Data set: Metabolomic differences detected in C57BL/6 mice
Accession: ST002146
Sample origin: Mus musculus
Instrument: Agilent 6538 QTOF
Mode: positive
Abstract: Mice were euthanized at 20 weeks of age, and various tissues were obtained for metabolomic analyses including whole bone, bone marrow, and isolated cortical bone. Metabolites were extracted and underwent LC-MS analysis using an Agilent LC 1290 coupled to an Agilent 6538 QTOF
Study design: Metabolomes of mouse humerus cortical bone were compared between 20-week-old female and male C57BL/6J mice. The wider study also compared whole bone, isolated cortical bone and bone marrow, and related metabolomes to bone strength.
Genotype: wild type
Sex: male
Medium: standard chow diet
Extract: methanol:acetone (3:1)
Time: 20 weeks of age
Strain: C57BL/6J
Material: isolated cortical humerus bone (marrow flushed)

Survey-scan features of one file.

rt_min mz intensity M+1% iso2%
3.02 244.072 6.0e4 9 -
3.02 221.035 1.1e4 - -
3.02 135.001 1.1e4 - -
3.04 227.048 8.6e4 7 -
3.04 295.033 1.4e4 - -
3.04 336.064 1.3e4 14 14
3.04 320.090 1.2e4 - -
3.07 363.155 8.8e4 18 5
3.07 476.299 4.9e4 - -
3.07 551.322 1.5e4 58 -
3.07 559.312 1.4e4 54 -
3.09 379.127 2.2e4 - -
3.09 212.997 1.1e4 18 -
3.11 552.302 4.3e4 57 -
3.11 544.313 4.0e4 67 -
3.11 560.292 1.3e4 - -
3.14 550.318 1.2e4 - -
3.16 481.253 1.4e6 20 4
3.16 497.230 8.6e5 22 10
3.16 520.315 1.9e4 54 -
3.16 528.302 1.8e4 58 -
3.16 542.327 1.4e4 24 -
3.16 504.328 1.4e4 26 -
3.16 477.302 1.3e4 26 -
3.18 549.241 2.9e4 - -
3.27 407.182 1.1e5 18 5
3.27 423.154 3.4e4 - -
3.27 581.321 1.0e4 58 -
3.29 156.100 2.8e4 10 -
3.29 363.016 1.3e4 - -
3.32 541.259 5.4e5 22 12
3.32 525.413 2.6e4 - -
3.32 520.323 2.3e4 30 -
3.32 242.922 1.5e4 - -
3.34 103.952 2.4e5 2 45
3.34 542.254 1.2e5 52 -
3.34 574.315 2.5e4 57 -
3.34 548.353 1.4e4 - -
3.34 158.959 1.2e4 - -
3.36 526.282 2.4e5 23 3
